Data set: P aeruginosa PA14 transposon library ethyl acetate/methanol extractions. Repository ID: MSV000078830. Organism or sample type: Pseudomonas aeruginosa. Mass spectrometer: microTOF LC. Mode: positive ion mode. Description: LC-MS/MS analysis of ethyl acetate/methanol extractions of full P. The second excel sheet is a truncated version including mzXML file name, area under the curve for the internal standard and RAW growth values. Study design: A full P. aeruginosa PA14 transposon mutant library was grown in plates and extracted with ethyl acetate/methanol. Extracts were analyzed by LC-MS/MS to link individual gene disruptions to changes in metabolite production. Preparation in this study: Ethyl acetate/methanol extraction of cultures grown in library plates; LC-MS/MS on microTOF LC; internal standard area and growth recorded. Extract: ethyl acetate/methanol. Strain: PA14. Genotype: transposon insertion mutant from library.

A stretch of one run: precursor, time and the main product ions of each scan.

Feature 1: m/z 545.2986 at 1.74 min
|Peak m/z|Rel. Int.|
|-----|-----|
|230.113|999|
|215.141|501|
|316.186|283|
|203.109|173|
|245.118|134|
|181.096|110|
|231.113|110|
|195.078|94|
|244.131|94|
|245.044|92|
|295.125|92|
|313.147|88|
|339.093|85|
|382.153|83|
|279.109|81|
|332.153|81|
|140.069|77|
|331.157|77|

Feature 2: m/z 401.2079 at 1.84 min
|Peak m/z|Rel. Int.|
|-----|-----|
|159.077|999|
|187.071|607|
|215.139|215|
|116.069|205|
|117.071|166|
|211.107|143|
|221.095|125|
|241.115|113|
|337.136|95|
|240.140|92|
|334.176|87|
|192.081|85|
|209.102|82|
|304.103|77|
|285.083|72|
|164.084|69|
|246.053|69|
|269.085|69|

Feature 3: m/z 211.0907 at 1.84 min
|Peak m/z|Rel. Int.|
|-----|-----|
|168.071|999|
|183.089|630|
|197.069|442|
|196.064|202|
|169.077|164|
|184.090|114|
|155.071|108|
|146.058|103|
|86.097|100|
|141.997|100|
|158.973|97|
|65.040|91|
|70.066|88|
|98.053|85|
|95.053|79|
|129.052|73|
|156.077|73|
|180.066|73|

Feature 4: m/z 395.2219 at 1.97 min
|Peak m/z|Rel. Int.|
|-----|-----|
|155.092|999|
|110.073|899|
|266.127|859|
|217.119|613|
|249.098|595|
|70.068|352|
|267.135|311|
|296.156|252|
|181.094|224|
|248.118|215|
|235.128|209|
|250.106|209|
|314.173|174|
|339.195|156|
|84.045|152|
|363.186|143|
|222.130|140|
|244.151|134|

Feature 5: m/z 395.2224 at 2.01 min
|Peak m/z|Rel. Int.|
|-----|-----|
|266.124|999|
|110.071|885|
|155.092|779|
|217.118|607|
|249.100|564|
|70.069|479|
|156.092|216|
|363.175|199|
|221.108|192|
|267.131|170|
|314.169|165|
|345.161|160|
|300.144|158|
|346.153|150|
|339.201|143|
|176.080|140|
|123.056|109|
|250.105|103|

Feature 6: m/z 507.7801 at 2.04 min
|Peak m/z|Rel. Int.|
|-----|-----|
|217.119|999|
|314.171|954|
|474.211|490|
|363.178|368|
|266.124|357|
|346.157|343|
|237.115|304|
|110.073|300|
|328.183|269|
|473.216|236|
|345.169|219|
|208.109|213|
|191.081|197|
|328.686|190|
|218.122|178|
|249.102|171|
|491.239|153|
|209.091|151|

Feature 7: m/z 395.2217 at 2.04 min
|Peak m/z|Rel. Int.|
|-----|-----|
|110.074|999|
|266.123|816|
|249.094|537|
|217.118|491|
|155.098|378|
|328.138|321|
|221.105|290|
|246.134|282|
|245.113|279|
|345.168|254|
|286.131|212|
|138.067|191|
|227.097|191|
|209.095|155|
|279.153|155|
|267.132|152|
|322.180|148|
|153.058|145|

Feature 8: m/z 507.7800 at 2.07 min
|Peak m/z|Rel. Int.|
|-----|-----|
|217.119|999|
|314.173|698|
|363.182|388|
|474.211|294|
|346.155|251|
|266.122|247|
|345.169|237|
|110.071|185|
|237.119|181|
|218.122|161|
|70.069|150|
|300.145|145|
|476.262|143|
|235.122|132|
|473.227|121|
|446.208|118|
|296.161|109|
|208.104|102|

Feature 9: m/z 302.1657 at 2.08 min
|Peak m/z|Rel. Int.|
|-----|-----|
|169.134|999|
|147.075|650|
|233.129|650|
|227.102|540|
|70.066|508|
|244.130|478|
|136.079|465|
|197.129|458|
|130.051|406|
|84.045|399|
|98.060|267|
|261.123|254|
|228.109|250|
|245.134|218|
|107.051|204|
|215.118|188|
|181.098|175|
|236.090|171|

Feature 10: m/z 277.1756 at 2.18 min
|Peak m/z|Rel. Int.|
|-----|-----|
|183.152|999|
|211.144|999|
|70.066|839|
|227.102|525|
|84.045|474|
|169.135|354|
|244.132|322|
|98.061|304|
|86.097|253|
|212.146|250|
|194.125|234|
|130.052|197|
|264.207|195|
|147.075|189|
|152.083|184|
|100.083|155|
|184.157|152|
|138.068|136|

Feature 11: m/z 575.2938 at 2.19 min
|Peak m/z|Rel. Int.|
|-----|-----|
|428.218|999|
|217.133|816|
|245.132|784|
|331.163|483|
|447.265|451|
|226.123|373|
|429.211|295|
|244.130|279|
|350.211|279|
|213.124|244|
|558.287|231|
|218.137|228|
|120.081|215|
|323.174|183|
|530.291|177|
|211.152|175|
|304.200|172|
|314.130|172|

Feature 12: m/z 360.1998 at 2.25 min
|Peak m/z|Rel. Int.|
|-----|-----|
|229.155|999|
|104.055|130|
|230.157|105|
|70.068|80|
|181.099|58|
|183.150|52|

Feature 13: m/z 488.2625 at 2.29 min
|Peak m/z|Rel. Int.|
|-----|-----|
|244.129|999|
|341.184|847|
|217.134|593|
|245.129|543|
|120.081|317|
|342.186|308|
|211.144|207|
|233.125|144|
|147.077|142|
|218.140|106|
|324.161|86|
|227.100|76|
|246.133|76|
|195.116|75|
|183.152|71|
|136.075|62|
|70.069|61|
|215.140|61|

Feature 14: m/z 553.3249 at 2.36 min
|Peak m/z|Rel. Int.|
|-----|-----|
|229.155|999|
|212.104|492|
|244.132|490|
|230.122|380|
|325.190|259|
|309.143|245|
|245.118|200|
|213.096|195|
|211.140|188|
|440.257|171|
|183.152|158|
|167.081|151|
|326.193|131|
|239.136|126|
|195.078|121|
|343.198|121|
|553.332|112|
|441.245|111|

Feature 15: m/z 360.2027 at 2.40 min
|Peak m/z|Rel. Int.|
|-----|-----|
|229.155|999|
|217.128|221|
|120.085|181|
|230.159|150|
|175.115|132|
|260.143|126|
|263.128|123|
|194.154|120|
|148.076|116|
|155.079|116|
|243.140|107|
|315.155|107|
|188.065|104|
|116.069|101|
|104.056|98|
|141.095|98|
|151.046|98|
|98.059|92|

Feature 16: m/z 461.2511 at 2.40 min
|Peak m/z|Rel. Int.|
|-----|-----|
|263.138|999|
|360.195|696|
|229.155|476|
|169.137|468|
|98.059|289|
|197.129|234|
|364.230|231|
|170.138|217|
|70.068|154|
|264.143|149|
|157.095|143|
|199.069|127|
|361.214|121|
|239.095|118|
|348.191|118|
|206.030|105|
|228.059|105|
|233.142|105|

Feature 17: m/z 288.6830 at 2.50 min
|Peak m/z|Rel. Int.|
|-----|-----|
|110.072|999|
|223.154|637|
|178.135|542|
|116.072|206|
|70.068|203|
|251.149|186|
|224.164|159|
|183.150|128|
|234.127|128|
|160.052|120|
|95.059|109|
|252.164|100|
|83.064|95|
|115.087|95|
|120.077|92|
|245.130|92|
|206.127|89|
|221.162|89|

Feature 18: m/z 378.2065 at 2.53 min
|Peak m/z|Rel. Int.|
|-----|-----|
|167.081|999|
|229.155|831|
|184.107|599|
|86.099|576|
|212.104|559|
|175.070|453|
|157.064|330|
|309.141|298|
|183.147|245|
|239.139|225|
|213.097|219|
|308.162|217|
|70.068|213|
|125.070|201|
|115.049|193|
|201.122|177|
|203.065|170|
|120.084|156|

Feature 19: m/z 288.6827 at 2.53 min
|Peak m/z|Rel. Int.|
|-----|-----|
|223.157|999|
|110.072|872|
|178.135|849|
|251.150|355|
|93.044|222|
|70.070|190|
|252.150|190|
|86.097|182|
|123.057|132|
|116.072|117|
|155.093|115|
|179.138|107|
|224.153|107|
|279.089|100|
|122.076|94|
|157.082|73|
|183.157|73|
|120.084|69|

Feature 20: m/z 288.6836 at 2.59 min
|Peak m/z|Rel. Int.|
|-----|-----|
|223.156|999|
|110.072|895|
|178.133|501|
|251.151|327|
|116.071|166|
|224.156|153|
|95.061|128|
|83.061|116|
|179.134|107|
|138.068|81|
|233.134|80|
|206.133|78|
|111.068|74|
|181.106|49|
|183.147|45|
|149.114|44|
|86.093|42|
|234.124|42|

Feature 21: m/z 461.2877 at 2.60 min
|Peak m/z|Rel. Int.|
|-----|-----|
|263.138|999|
|360.194|599|
|169.135|217|
|361.201|205|
|264.139|195|
|364.220|182|
|197.126|112|
|70.068|83|
|251.134|58|
|166.083|55|
|223.152|45|
|253.093|44|
|195.112|43|

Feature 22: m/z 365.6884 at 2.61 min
|Peak m/z|Rel. Int.|
|-----|-----|
|167.083|999|
|244.164|555|
|217.129|312|
|147.116|310|
|245.167|180|
|120.085|177|
|205.104|172|
|95.072|107|
|261.126|100|
|166.083|97|
|84.048|90|
|299.136|90|
|148.104|87|
|246.174|87|
|218.137|82|
|220.130|82|
|349.037|82|
|130.083|72|

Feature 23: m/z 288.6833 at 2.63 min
|Peak m/z|Rel. Int.|
|-----|-----|
|110.074|999|
|223.154|924|
|178.135|694|
|234.123|241|
|251.150|194|
|86.101|175|
|70.067|169|
|152.082|133|
|83.063|114|
|117.078|111|
|128.048|108|
|111.081|105|
|108.059|100|
|205.944|100|
|211.107|100|
|142.065|94|
|121.042|92|
|187.026|92|

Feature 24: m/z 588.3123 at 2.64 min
|Peak m/z|Rel. Int.|
|-----|-----|
|344.181|999|
|227.100|668|
|217.132|280|
|183.152|212|
|185.094|207|
|263.144|189|
|228.110|171|
|345.173|145|
|199.113|137|
|70.072|122|
|245.127|119|
|326.175|114|
|392.137|114|
|327.208|111|
|120.084|106|
|247.015|96|
|218.139|91|
|302.153|88|

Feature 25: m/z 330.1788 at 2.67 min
|Peak m/z|Rel. Int.|
|-----|-----|
|169.097|999|
|217.133|941|
|298.154|642|
|141.104|481|
|72.083|346|
|199.109|336|
|270.157|304|
|137.066|251|
|84.044|248|
|227.101|227|
|70.065|217|
|160.076|209|
|183.107|206|
|271.179|201|
|299.147|201|
|158.095|188|
|245.133|177|
|120.084|172|

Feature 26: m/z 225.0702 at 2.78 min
|Peak m/z|Rel. Int.|
|-----|-----|
|179.060|999|
|207.057|394|
|197.069|127|
|181.076|121|
|171.060|117|
|180.060|93|
|149.024|69|
|184.983|67|
|173.105|65|
|146.066|59|
|152.052|49|
|166.979|49|
|178.045|49|
|147.062|42|
|206.072|40|

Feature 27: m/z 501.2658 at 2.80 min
|Peak m/z|Rel. Int.|
|-----|-----|
|230.114|999|
|213.089|329|
|155.083|318|
|229.099|304|
|183.147|263|
|217.132|263|
|337.222|247|
|245.129|246|
|70.066|204|
|136.078|189|
|252.135|155|
|261.119|145|
|233.127|139|
|120.086|125|
|231.119|115|
|240.166|109|
|127.091|105|
|408.194|85|

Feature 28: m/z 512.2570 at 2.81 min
|Peak m/z|Rel. Int.|
|-----|-----|
|217.133|999|
|230.114|544|
|120.084|267|
|261.130|252|
|359.205|238|
|387.205|191|
|373.226|188|
|136.079|177|
|365.221|170|
|337.231|159|
|462.235|159|
|472.178|159|
|195.070|155|
|302.153|151|
|119.050|148|
|484.248|144|
|255.145|137|
|213.093|133|

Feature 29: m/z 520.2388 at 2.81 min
|Peak m/z|Rel. Int.|
|-----|-----|
|475.731|999|
|392.188|537|
|391.680|465|
|372.676|390|
|430.181|377|
|476.229|344|
|394.195|285|
|335.139|210|
|463.725|203|
|287.135|200|
|511.722|187|
|394.694|183|
|387.205|157|
|406.183|157|
|476.732|154|
|498.761|154|
|343.156|138|
|268.125|134|

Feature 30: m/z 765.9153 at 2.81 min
|Peak m/z|Rel. Int.|
|-----|-----|
|229.156|999|
|155.083|375|
|530.297|223|
|365.224|171|
|337.223|156|
|183.149|128|
|230.152|128|
|302.156|107|
|594.329|106|
|233.131|97|
|376.228|77|
|284.144|66|
|512.277|65|
|595.339|58|
|390.187|48|
|366.233|47|
|231.111|47|
|120.084|43|

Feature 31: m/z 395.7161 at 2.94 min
|Peak m/z|Rel. Int.|
|-----|-----|
|245.133|999|
|136.076|830|
|70.070|586|
|217.136|557|
|261.124|438|
|233.127|384|
|120.080|326|
|148.076|310|
|390.184|305|
|91.055|281|
|302.148|256|
|86.097|227|
|119.050|227|
|229.155|223|
|318.155|219|
|363.170|219|
|127.094|206|
|235.120|173|

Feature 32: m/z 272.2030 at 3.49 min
|Peak m/z|Rel. Int.|
|-----|-----|
|272.202|999|
|172.074|339|
|270.184|320|
|184.074|280|
|159.066|207|
|186.093|177|
|185.082|101|
|175.064|89|
|154.069|67|
|188.071|67|
|204.994|67|
|187.079|65|
|240.131|61|
|160.058|59|
|145.044|57|
|227.107|53|
|251.069|51|
|237.030|48|

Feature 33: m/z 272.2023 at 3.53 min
|Peak m/z|Rel. Int.|
|-----|-----|
|272.203|999|
|172.076|671|
|270.188|591|
|159.070|445|
|184.076|434|
|185.081|156|
|160.074|148|
|168.082|125|
|175.059|125|
|173.080|101|
|198.090|101|
|152.027|91|
|183.064|91|
|179.059|75|
|202.102|73|
|186.091|68|
|158.066|65|
|170.066|62|

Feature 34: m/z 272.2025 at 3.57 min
|Peak m/z|Rel. Int.|
|-----|-----|
|272.201|999|
|159.069|568|
|184.076|509|
|270.182|461|
|172.077|348|
|185.081|275|
|175.068|138|
|200.105|98|
|227.011|68|
|229.988|65|
|253.113|65|
|224.903|61|
|242.915|57|
|130.061|55|
|173.075|53|
|231.770|52|
|174.096|50|
|118.060|44|

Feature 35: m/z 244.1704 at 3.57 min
|Peak m/z|Rel. Int.|
|-----|-----|
|244.168|999|
|159.068|627|
|184.077|236|
|242.151|173|
|172.073|159|
|160.071|136|
|185.082|103|
|175.068|90|
|146.062|87|
|173.086|85|
|198.096|67|
|147.067|64|
|161.073|56|
|186.051|53|
|195.096|50|
|148.068|46|
|162.054|46|
|128.070|38|

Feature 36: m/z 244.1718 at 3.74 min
|Peak m/z|Rel. Int.|
|-----|-----|
|244.168|999|
|159.069|414|
|172.076|196|
|242.153|172|
|184.073|138|
|160.070|70|
|158.062|66|
|200.110|44|
|185.085|43|
|172.870|42|
|176.103|42|
|208.035|42|
|188.074|41|
|146.063|38|
|191.075|33|
|173.083|32|
|201.070|32|
|120.049|29|

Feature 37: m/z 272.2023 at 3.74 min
|Peak m/z|Rel. Int.|
|-----|-----|
|272.201|999|
|159.068|296|
|184.075|248|
|270.184|207|
|172.077|195|
|185.081|151|
|186.093|132|
|160.069|67|
|173.077|59|
|157.098|34|
|241.952|29|
|188.065|27|
|199.091|27|
|168.084|27|
|175.064|24|
|198.100|24|
|161.069|21|
|177.034|21|

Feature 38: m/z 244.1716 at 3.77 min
|Peak m/z|Rel. Int.|
|-----|-----|
|244.170|999|
|159.068|457|
|242.154|173|
|172.078|170|
|184.074|145|
|160.075|83|
|173.080|80|
|130.068|69|
|158.058|60|
|198.090|50|
|199.058|45|
|175.066|44|
|105.059|43|
|131.066|43|
|147.051|43|
|176.069|43|
|112.085|40|
|146.059|40|

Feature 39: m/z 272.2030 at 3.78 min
|Peak m/z|Rel. Int.|
|-----|-----|
|272.200|999|
|159.068|422|
|270.188|326|
|184.074|198|
|172.076|186|
|185.082|186|
|168.078|79|
|173.084|57|
|188.061|45|
|146.057|44|
|147.075|41|
|160.075|36|
|175.062|29|
|226.128|25|
|233.082|23|
|198.095|21|
|131.995|19|
|161.075|19|

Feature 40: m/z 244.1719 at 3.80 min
|Peak m/z|Rel. Int.|
|-----|-----|
|244.169|999|
|159.066|392|
|184.075|181|
|172.077|144|
|175.059|107|
|160.074|76|
|185.075|74|
|168.079|56|
|186.060|54|
|173.085|53|
|147.064|48|
|176.061|46|
|242.159|46|
|177.037|41|
|146.064|36|
|155.067|32|
|186.896|29|
|162.050|26|

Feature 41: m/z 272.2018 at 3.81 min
|Peak m/z|Rel. Int.|
|-----|-----|
|272.200|999|
|159.067|508|
|184.076|442|
|270.186|421|
|185.082|178|
|186.089|155|
|172.075|145|
|198.090|109|
|173.079|106|
|160.074|71|
|175.064|50|
|116.053|30|
|120.049|27|
|230.114|26|
|174.089|25|
|199.087|25|
|158.063|23|
|131.973|22|

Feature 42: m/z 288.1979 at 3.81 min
|Peak m/z|Rel. Int.|
|-----|-----|
|288.195|999|
|159.068|574|
|286.177|574|
|175.061|455|
|184.072|358|
|160.076|280|
|198.087|242|
|270.190|239|
|172.073|186|
|188.066|142|
|158.061|138|
|185.082|138|
|120.042|121|
|176.072|121|
|183.064|106|
|212.102|88|
|240.131|86|
|162.055|82|

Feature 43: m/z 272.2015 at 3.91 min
|Peak m/z|Rel. Int.|
|-----|-----|
|272.201|999|
|270.186|505|
|159.067|491|
|184.074|374|
|172.076|224|
|185.082|197|
|168.077|174|
|160.074|119|
|198.090|99|
|175.060|86|
|186.086|56|
|173.082|44|
|200.101|33|
|146.063|30|
|188.071|27|
|120.056|26|
|144.078|26|
|147.070|24|

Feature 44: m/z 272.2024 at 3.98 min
|Peak m/z|Rel. Int.|
|-----|-----|
|272.202|999|
|159.068|553|
|270.187|447|
|184.076|315|
|172.076|227|
|185.083|175|
|186.090|101|
|160.074|62|
|173.083|57|
|162.056|36|
|168.082|33|
|175.062|31|
|146.062|29|
|198.092|23|

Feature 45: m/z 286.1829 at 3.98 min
|Peak m/z|Rel. Int.|
|-----|-----|
|286.180|999|
|175.058|523|
|159.066|474|
|186.059|415|
|198.090|353|
|184.074|296|
|183.065|259|
|172.080|235|
|162.051|217|
|188.068|174|
|240.141|170|
|185.086|160|
|147.062|111|
|174.057|109|
|226.118|105|
|160.078|97|
|144.047|93|
|284.202|77|

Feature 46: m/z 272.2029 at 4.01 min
|Peak m/z|Rel. Int.|
|-----|-----|
|272.202|999|
|159.068|584|
|184.075|383|
|270.185|365|
|172.076|279|
|185.081|192|
|186.089|105|
|160.069|65|
|175.061|65|
|173.080|62|
|146.061|34|
|168.085|31|
|147.071|30|

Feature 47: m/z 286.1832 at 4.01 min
|Peak m/z|Rel. Int.|
|-----|-----|
|286.181|999|
|175.063|451|
|159.067|287|
|198.091|240|
|184.076|188|
|158.059|153|
|188.070|146|
|162.056|139|
|185.082|125|
|186.078|116|
|172.078|112|
|199.099|95|
|183.067|93|
|146.064|92|
|176.072|86|
|189.074|74|
|160.076|73|
|212.109|68|

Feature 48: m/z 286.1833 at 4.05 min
|Peak m/z|Rel. Int.|
|-----|-----|
|184.075|999|
|159.068|908|
|198.091|813|
|175.060|789|
|162.055|333|
|172.078|326|
|226.120|313|
|147.068|308|
|200.078|308|
|185.083|299|
|160.071|240|
|284.187|240|
|174.056|235|
|270.190|211|
|188.072|208|
|186.070|193|
|212.100|152|
|158.065|144|

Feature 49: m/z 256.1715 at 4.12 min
|Peak m/z|Rel. Int.|
|-----|-----|
|186.055|999|
|175.065|754|
|159.070|441|
|146.058|363|
|184.077|332|
|174.055|237|
|147.062|206|
|172.080|198|
|256.173|151|
|188.074|142|
|202.089|131|
|152.947|117|
|185.085|109|
|211.089|109|
|200.088|95|
|68.018|92|
|168.043|92|
|173.076|84|

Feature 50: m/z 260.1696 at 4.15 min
|Peak m/z|Rel. Int.|
|-----|-----|
|260.167|999|
|175.064|538|
|147.069|119|
|188.071|104|
|146.060|69|
|176.067|61|
|189.075|25|

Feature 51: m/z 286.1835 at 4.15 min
|Peak m/z|Rel. Int.|
|-----|-----|
|286.180|999|
|198.093|466|
|184.074|442|
|159.068|343|
|172.074|190|
|185.080|185|
|183.067|166|
|186.079|151|
|175.061|134|
|162.057|118|
|158.058|103|
|176.070|103|
|284.202|101|
|199.088|100|
|212.104|97|
|160.073|77|
|146.058|74|
|240.138|60|

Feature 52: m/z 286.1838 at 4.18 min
|Peak m/z|Rel. Int.|
|-----|-----|
|286.182|999|
|159.067|450|
|198.092|450|
|184.076|374|
|175.063|220|
|172.075|138|
|158.060|126|
|183.070|124|
|185.081|118|
|160.075|107|
|162.057|76|
|176.071|73|
|188.071|69|
|200.073|68|
|240.139|62|
|212.107|58|
|174.053|57|
|199.094|51|

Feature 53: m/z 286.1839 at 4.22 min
|Peak m/z|Rel. Int.|
|-----|-----|
|286.182|999|
|159.068|542|
|184.076|488|
|198.091|456|
|172.076|292|
|175.065|210|
|162.056|168|
|185.080|159|
|158.062|130|
|183.068|114|
|188.076|113|
|202.085|110|
|186.068|98|
|199.097|98|
|146.060|93|
|160.074|88|
|284.202|68|
|156.082|66|

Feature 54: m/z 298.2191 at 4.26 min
|Peak m/z|Rel. Int.|
|-----|-----|
|298.216|999|
|172.075|305|
|159.070|268|
|184.074|140|
|173.081|106|
|254.148|77|
|296.193|75|
|106.087|71|
|174.075|71|
|176.078|71|
|185.082|69|
|224.101|69|
|226.128|63|
|146.059|55|
|226.934|55|
|225.065|51|
|259.193|51|
|186.051|49|

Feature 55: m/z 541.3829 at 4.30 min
|Peak m/z|Rel. Int.|
|-----|-----|
|270.186|999|
|272.201|703|
|271.187|239|
|273.204|130|

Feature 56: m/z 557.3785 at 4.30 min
|Peak m/z|Rel. Int.|
|-----|-----|
|270.185|999|
|272.203|813|
|286.182|560|
|288.198|525|
|271.192|241|
|273.205|174|
|289.206|131|
|287.190|106|
|260.046|88|
|186.086|80|
|159.069|76|
|176.069|72|
|212.908|65|
|221.987|65|
|360.163|65|
|185.079|61|
|554.395|61|
|367.201|59|

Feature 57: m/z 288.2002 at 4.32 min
|Peak m/z|Rel. Int.|
|-----|-----|
|288.196|999|
|159.069|431|
|286.181|316|
|198.090|200|
|184.075|172|
|186.088|165|
|172.076|135|
|162.054|116|
|175.063|107|
|188.071|73|
|158.060|70|
|185.083|65|
|160.072|46|
|199.098|45|
|183.069|39|
|176.068|32|
|270.187|29|
|200.103|26|

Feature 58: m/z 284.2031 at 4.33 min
|Peak m/z|Rel. Int.|
|-----|-----|
|198.091|999|
|184.077|770|
|159.067|725|
|284.201|432|
|186.058|313|
|183.067|285|
|158.060|237|
|185.081|229|
|175.067|206|
|172.077|190|
|146.061|162|
|212.107|161|
|240.141|147|
|160.072|136|
|188.072|135|
|162.056|133|
|174.059|113|
|199.093|99|

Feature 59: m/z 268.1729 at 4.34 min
|Peak m/z|Rel. Int.|
|-----|-----|
|184.076|999|
|185.084|460|
|159.068|337|
|172.075|198|
|186.091|117|
|168.081|97|
|198.090|78|
|173.083|43|

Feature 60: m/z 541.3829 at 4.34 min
|Peak m/z|Rel. Int.|
|-----|-----|
|270.186|999|
|272.201|779|
|271.189|190|
|273.204|126|
|286.186|61|

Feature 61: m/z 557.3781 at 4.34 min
|Peak m/z|Rel. Int.|
|-----|-----|
|286.182|999|
|270.185|947|
|272.201|800|
|288.195|711|
|271.197|130|
|273.205|120|
|159.063|88|
|296.221|68|
|274.204|63|
|198.083|58|
|285.208|47|
|287.186|47|

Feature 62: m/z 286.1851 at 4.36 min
|Peak m/z|Rel. Int.|
|-----|-----|
|286.182|999|
|198.093|519|
|184.076|472|
|159.068|450|
|172.077|181|
|162.056|153|
|158.061|146|
|185.081|133|
|183.068|125|
|186.079|98|
|175.063|96|
|199.096|79|
|160.074|75|
|212.107|71|
|174.055|68|
|240.138|65|
|176.069|65|
|146.059|60|

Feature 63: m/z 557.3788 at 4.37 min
|Peak m/z|Rel. Int.|
|-----|-----|
|270.187|999|
|286.179|764|
|272.202|484|
|287.185|233|
|288.196|209|
|271.188|171|
|289.201|136|
|273.202|89|
|212.100|41|

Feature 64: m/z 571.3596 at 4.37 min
|Peak m/z|Rel. Int.|
|-----|-----|
|286.182|999|
|287.188|222|
|288.197|190|
|298.222|52|
|284.202|41|

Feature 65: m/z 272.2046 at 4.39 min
|Peak m/z|Rel. Int.|
|-----|-----|
|272.202|999|
|270.186|383|
|159.069|346|
|184.076|219|
|172.077|164|
|185.083|108|
|186.089|50|
|173.082|44|
|160.073|43|
|168.082|32|
|175.064|29|
|198.093|18|

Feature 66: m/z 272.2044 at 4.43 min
|Peak m/z|Rel. Int.|
|-----|-----|
|272.202|999|
|159.069|504|
|270.186|483|
|184.077|364|
|172.076|238|
|185.082|229|
|186.088|75|
|173.081|56|
|160.074|52|
|175.064|48|
|168.080|47|
|198.093|30|

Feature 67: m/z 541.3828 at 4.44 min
|Peak m/z|Rel. Int.|
|-----|-----|
|270.187|999|
|272.201|522|
|271.187|190|
|273.206|52|

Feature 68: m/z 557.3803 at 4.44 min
|Peak m/z|Rel. Int.|
|-----|-----|
|270.185|999|
|272.201|390|
|271.190|336|
|288.199|244|
|284.197|96|
|285.206|76|
|273.203|60|
|286.184|40|

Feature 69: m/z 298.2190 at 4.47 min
|Peak m/z|Rel. Int.|
|-----|-----|
|298.217|999|
|159.067|562|
|172.078|337|
|184.075|189|
|173.077|102|
|296.202|98|
|186.087|94|
|160.075|81|
|212.104|77|
|210.100|68|
|198.095|62|
|158.060|61|
|183.080|56|
|175.068|47|
|199.094|47|
|185.085|35|
|118.941|33|
|275.131|33|

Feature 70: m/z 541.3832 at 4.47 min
|Peak m/z|Rel. Int.|
|-----|-----|
|272.201|999|
|270.185|569|
|273.205|129|
|271.190|91|

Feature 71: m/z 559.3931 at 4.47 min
|Peak m/z|Rel. Int.|
|-----|-----|
|272.201|999|
|288.197|350|
|270.186|200|
|273.206|110|
|289.199|63|

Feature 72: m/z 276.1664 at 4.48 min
|Peak m/z|Rel. Int.|
|-----|-----|
|274.194|999|
|273.206|867|
|175.064|402|
|159.068|223|
|160.073|203|
|173.079|175|
|161.074|173|
|188.072|119|
|176.068|76|
|172.073|73|
|147.067|64|
|174.083|64|
|146.058|56|
|189.074|42|

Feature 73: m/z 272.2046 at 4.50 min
|Peak m/z|Rel. Int.|
|-----|-----|
|272.202|999|
|159.068|391|
|172.076|157|
|270.186|140|
|184.076|121|
|185.082|56|
|160.072|46|
|186.089|32|
|173.083|31|
|175.065|23|
|198.093|20|

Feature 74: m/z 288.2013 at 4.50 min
|Peak m/z|Rel. Int.|
|-----|-----|
|288.199|999|
|159.069|407|
|186.091|97|
|172.077|96|
|162.056|79|
|175.064|61|
|160.071|37|
|158.062|26|
|270.186|21|
|173.082|20|
|286.182|19|
